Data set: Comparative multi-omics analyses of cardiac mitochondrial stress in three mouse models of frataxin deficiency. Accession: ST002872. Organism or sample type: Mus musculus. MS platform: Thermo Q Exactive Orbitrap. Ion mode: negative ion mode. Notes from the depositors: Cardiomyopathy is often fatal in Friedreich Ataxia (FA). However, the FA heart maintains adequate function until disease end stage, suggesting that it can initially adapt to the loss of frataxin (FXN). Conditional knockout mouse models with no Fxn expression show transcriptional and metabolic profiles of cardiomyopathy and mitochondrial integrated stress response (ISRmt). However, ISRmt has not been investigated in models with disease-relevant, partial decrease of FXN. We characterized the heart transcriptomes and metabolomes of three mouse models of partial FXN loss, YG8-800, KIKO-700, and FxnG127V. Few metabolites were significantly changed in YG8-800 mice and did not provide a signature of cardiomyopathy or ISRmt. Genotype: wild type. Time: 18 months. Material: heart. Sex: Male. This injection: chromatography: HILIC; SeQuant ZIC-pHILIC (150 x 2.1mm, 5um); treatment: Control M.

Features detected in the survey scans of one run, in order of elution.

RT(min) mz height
3.72 193.050 1.9e4
3.74 279.056 3.8e4
3.74 144.981 1.8e4
3.76 121.041 4.6e4
3.76 100.946 2.3e4
3.76 138.028 2.0e4
3.76 140.071 1.5e4
3.76 231.087 1.4e4
3.79 98.949 4.7e4
3.79 166.993 1.5e4
3.79 137.010 1.4e4
3.81 177.048 2.0e4
3.81 203.046 1.4e4
3.81 187.072 1.4e4
3.83 149.061 1.2e5
3.83 160.025 1.4e4
3.85 405.264 5.8e4
3.85 156.965 1.6e4
3.85 174.829 1.5e4
3.85 150.886 1.4e4
3.87 150.044 1.8e4
3.87 199.061 1.6e4
3.87 205.035 1.4e4
3.90 211.072 4.5e4
3.90 150.948 1.9e4
3.90 248.078 1.5e4
3.90 119.025 1.5e4
3.92 184.938 1.8e4
3.92 163.061 1.4e4
3.94 121.041 3.8e4
3.96 116.043 1.5e4
3.98 112.056 2.2e4
3.98 128.040 1.9e4
3.98 121.031 1.7e4
3.98 166.062 1.6e4
3.98 125.044 1.6e4
3.98 151.021 1.4e4
4.01 154.025 4.9e4
4.01 149.946 2.8e4
4.01 112.012 1.4e4
4.01 218.103 1.3e4
4.03 129.030 1.5e5
4.03 109.001 3.7e4
4.03 231.087 1.4e4
4.03 148.023 1.4e4
4.03 212.056 1.4e4
4.03 128.018 1.3e4
4.07 121.944 8.6e4
4.07 128.040 1.7e4
4.07 183.066 1.5e4
4.07 308.100 1.3e4
4.10 205.025 1.9e4
4.10 138.039 1.5e4
4.12 236.093 2.9e4
4.14 202.108 2.5e4
4.14 213.044 1.9e4
4.14 213.067 1.4e4
4.16 112.988 3.1e4
4.18 101.981 2.2e4
4.18 187.061 1.6e4
4.21 92.928 5.8e4
4.21 100.012 1.5e4
4.23 206.082 1.6e4
4.25 102.028 1.7e4
4.27 128.040 1.7e4
4.27 395.089 1.5e4
4.27 203.046 1.5e4
4.27 162.982 1.4e4
4.29 468.304 7.7e4
4.29 149.988 7.3e4
4.29 109.001 4.0e4
4.29 151.008 1.7e4
4.29 246.057 1.6e4
4.32 234.098 8.9e4
4.32 152.012 2.3e4
4.32 217.035 1.8e4
4.32 136.051 1.6e4
4.32 119.039 1.4e4
4.34 94.925 3.8e4
4.34 530.279 2.8e4
4.34 115.023 1.8e4
4.36 149.946 3.0e4
4.36 177.034 2.2e4
4.36 264.109 1.8e4
4.36 301.056 1.6e4
4.38 149.989 7.4e4
4.38 150.044 2.1e4
4.38 132.075 2.0e4
4.38 112.048 1.8e4
4.38 293.176 1.7e4
4.40 165.055 4.0e4
4.40 138.028 1.5e4
4.40 130.061 1.5e4
4.43 119.025 1.9e4
4.43 157.014 1.7e4
4.43 168.999 1.6e4
4.47 128.040 1.6e4
4.47 107.956 1.5e4
4.47 199.072 1.4e4
4.47 119.039 1.4e4
4.47 195.077 1.4e4
4.47 116.043 1.4e4
4.49 147.946 2.4e4
4.49 177.048 2.0e4
4.49 174.077 1.8e4
4.51 156.965 1.4e4
4.54 122.072 4.2e4
4.54 109.001 3.9e4
4.54 132.868 1.6e4
4.54 148.970 1.5e4
4.54 108.020 1.4e4
4.56 114.936 1.5e5
4.56 204.030 1.4e5
4.56 162.903 6.2e4
4.56 160.040 4.4e4
4.56 146.908 2.0e4
4.58 204.981 2.1e4
4.58 119.025 1.6e4
4.60 164.900 4.3e4
4.60 125.900 3.1e4
4.62 172.098 4.3e4
4.65 183.066 2.2e4
4.67 265.041 6.8e4
4.67 125.061 1.8e4
4.67 409.286 1.7e4
4.67 125.044 1.5e4
4.67 203.046 1.3e4
4.69 258.984 1.4e4
4.71 290.063 9.7e4
4.71 287.088 8.4e4
4.71 167.837 2.1e4
4.71 222.937 1.8e4
4.73 168.978 2.1e4
4.73 174.829 1.7e4
4.73 111.016 1.7e4
4.76 125.900 3.1e4
4.76 465.238 1.5e4
4.78 408.283 8.4e4
4.78 393.264 3.8e4
4.78 83.014 1.6e4
4.78 119.039 1.5e4
4.80 198.054 7.2e4
4.80 112.017 2.7e4
4.80 200.051 2.6e4
4.80 443.257 2.5e4
4.80 193.022 2.2e4
4.82 170.833 6.9e4
4.82 222.098 6.4e4
4.82 125.900 2.7e4
4.82 453.285 2.6e4
4.82 177.048 2.1e4
4.82 205.071 1.4e4
4.82 111.023 1.4e4
4.84 121.031 1.8e4
4.87 119.030 1.7e4
4.89 149.988 6.9e4
4.89 168.836 4.7e4
4.89 109.001 3.5e4
4.89 151.008 1.5e4
4.91 192.066 9.2e4
4.91 172.830 3.7e4
4.91 246.981 1.6e4
4.91 112.012 1.4e4
4.95 125.900 2.1e4
4.95 277.144 1.6e4
4.97 220.065 2.0e4
4.97 203.046 1.5e4
5.00 291.063 6.8e4
5.00 246.078 2.2e4
5.00 154.037 1.7e4
5.00 389.291 1.5e4
5.00 102.038 1.4e4
5.02 150.001 8.9e4
5.02 109.007 7.9e4
5.02 288.088 4.5e4
5.02 112.987 3.6e4
5.02 238.087 3.0e4
5.02 266.041 2.7e4
5.02 177.048 2.3e4
5.02 435.160 1.6e4
5.02 364.075 1.5e4
5.04 264.044 6.6e4
5.04 413.178 2.1e4
5.04 290.068 1.8e4
5.06 109.001 3.1e4
5.06 170.011 1.5e4
5.08 109.008 3.6e4
5.08 128.018 1.9e4
5.08 128.040 1.6e4
5.08 119.039 1.6e4
5.08 151.021 1.4e4
5.10 149.989 6.7e4
5.13 109.000 3.9e4
5.13 151.008 1.5e4
5.15 125.900 2.4e4
5.15 109.009 1.6e4
5.15 166.062 1.4e4
5.19 87.045 1.4e5
5.19 226.049 1.6e4
5.19 162.982 1.4e4
5.21 188.002 5.6e4
5.21 290.161 2.8e4
5.21 473.182 2.0e4
5.21 246.171 1.6e4
5.23 209.045 4.2e4
5.23 200.056 1.9e4
5.23 198.041 1.6e4
5.23 166.993 1.4e4
5.25 186.150 4.3e4
5.25 135.012 2.5e4
5.25 145.062 2.4e4
5.25 126.970 2.2e4
5.25 230.139 1.8e4
5.27 158.118 6.0e4
5.27 126.936 5.6e4
5.27 128.933 3.3e4
5.27 168.914 2.2e4
5.27 202.108 1.7e4
5.27 135.056 1.6e4
5.27 389.291 1.5e4
5.27 144.992 1.4e4
5.29 190.054 5.3e4
5.29 134.041 3.8e4
5.29 557.257 2.5e4
5.29 188.093 2.5e4
5.29 326.269 1.8e4
5.29 199.097 1.7e4
5.29 269.248 1.6e4
5.31 152.986 2.0e4
5.31 113.027 1.5e4
5.31 152.071 1.4e4
5.31 364.066 1.3e4
5.33 143.991 9.5e4
5.33 300.009 1.7e4
5.33 187.015 1.4e4
5.33 246.057 1.4e4
5.36 134.042 4.9e4
5.36 380.082 2.2e4
5.36 424.078 2.1e4
5.36 119.976 1.8e4
5.38 348.092 9.0e4
5.38 408.113 6.1e4
5.38 392.088 5.1e4
5.38 324.048 3.9e4
5.38 81.529 3.5e4
5.38 125.900 3.3e4
5.38 430.095 3.1e4
5.38 208.061 2.8e4
5.38 305.023 2.5e4
5.38 530.279 2.1e4
5.38 108.974 1.9e4
5.38 406.051 1.7e4
5.40 178.051 1.1e5
5.40 223.020 9.0e4
5.40 156.991 8.0e4
5.40 118.969 7.2e4
5.40 267.086 4.3e4
5.40 107.036 3.3e4
5.40 384.152 3.3e4
5.40 126.987 2.4e4
5.40 263.012 1.9e4
5.40 167.021 1.6e4
5.40 117.929 1.5e4
5.42 408.100 6.4e4
5.42 267.108 5.7e4
5.42 326.136 3.3e4
5.42 309.096 2.5e4
5.42 141.011 2.0e4
5.42 115.023 1.8e4
5.44 366.014 3.0e4
5.44 541.172 2.6e4
5.44 163.999 1.7e4
5.44 326.262 1.5e4
5.44 119.039 1.5e4
5.46 195.933 2.3e4
5.46 490.103 2.2e4
5.46 96.987 2.1e4
5.46 134.089 1.7e4
5.46 138.039 1.5e4
5.46 146.013 1.4e4
5.46 201.077 1.4e4
5.48 192.958 1.2e5
5.48 144.045 2.2e4
5.48 206.046 2.1e4
5.48 168.005 1.5e4
5.48 215.994 1.4e4
5.50 219.977 5.4e4
5.50 138.031 4.6e4
5.50 194.955 3.9e4
5.50 273.091 2.0e4
5.50 175.051 1.8e4
5.50 124.015 1.5e4
5.50 276.958 1.3e4
5.52 210.044 3.0e4
5.52 137.967 2.9e4
5.52 133.992 2.8e4
5.52 198.975 2.5e4
5.52 293.176 1.7e4
5.52 213.067 1.7e4
5.52 174.019 1.5e4
5.52 286.003 1.4e4
5.54 218.049 3.6e4
5.54 154.037 1.6e4
5.54 131.054 1.5e4
5.54 277.144 1.5e4
5.54 183.066 1.4e4
5.56 274.962 4.0e4
5.56 112.988 2.5e4
5.56 334.187 2.2e4
5.56 153.981 1.8e4
5.58 146.046 8.9e4
5.58 197.042 7.4e4
5.58 170.024 6.3e4
5.58 182.023 3.3e4
5.58 128.040 1.7e4
5.58 126.970 1.6e4
5.58 163.061 1.4e4
5.61 176.981 4.9e4
5.61 119.039 1.8e4
5.61 310.114 1.6e4
5.61 154.993 1.5e4
5.63 151.008 1.4e4
5.65 188.071 5.0e4
5.65 178.978 2.3e4
5.65 463.012 1.7e4
5.65 183.006 1.4e4
5.67 258.984 2.6e4
5.67 149.945 2.5e4
5.67 168.836 2.0e4
5.67 119.025 1.9e4
5.67 150.948 1.8e4
5.67 198.041 1.8e4
5.67 128.030 1.5e4
5.67 245.093 1.4e4
5.69 210.008 3.6e4
5.69 150.043 3.1e4
5.69 128.040 1.8e4
5.69 340.987 1.7e4
5.69 427.053 1.4e4
5.71 149.989 6.0e4
5.71 301.980 2.2e4
5.71 338.998 1.8e4
5.71 166.025 1.6e4
5.74 170.082 2.3e4
5.74 186.113 2.1e4
5.74 263.012 1.5e4
5.76 219.014 1.9e4
5.76 112.055 1.9e4
5.76 112.047 1.9e4
5.78 356.964 2.5e4
5.78 150.004 1.8e4
5.78 202.051 1.7e4
5.78 107.956 1.3e4
5.80 146.028 4.3e4
5.80 174.023 1.9e4
5.82 112.056 2.2e4
5.82 112.048 2.1e4
5.82 128.040 1.5e4
5.82 305.054 1.5e4
5.85 194.049 6.3e4
5.85 118.030 1.6e4
5.85 149.984 1.6e4
5.85 100.012 1.5e4
5.87 176.038 7.7e4
5.87 149.988 7.0e4
5.87 125.900 2.7e4
5.87 112.048 2.4e4
5.87 150.003 2.2e4
5.87 119.976 2.1e4
5.87 363.105 1.5e4
5.89 109.000 4.1e4
5.89 109.009 1.8e4
5.91 168.005 9.2e4
5.91 167.021 5.3e4
5.91 204.000 2.4e4
5.93 456.995 1.6e4
5.93 202.029 1.6e4
5.93 162.077 1.4e4
5.98 190.072 1.9e4
5.98 195.066 1.4e4
6.04 144.103 2.5e4
6.04 158.118 2.3e4
6.04 128.030 1.9e4
6.04 172.134 1.7e4
6.04 276.145 1.6e4
6.04 97.041 1.5e4
6.06 148.061 9.3e4
6.06 216.124 3.9e4
6.06 378.061 2.3e4
6.06 234.033 1.7e4
6.06 345.030 1.5e4
6.06 389.291 1.4e4
6.08 301.021 4.5e4
6.08 112.023 3.2e4
6.08 264.145 1.8e4
6.08 279.023 1.7e4
6.08 205.025 1.7e4
6.10 133.992 8.0e4
6.10 289.067 5.7e4
6.10 407.068 4.3e4
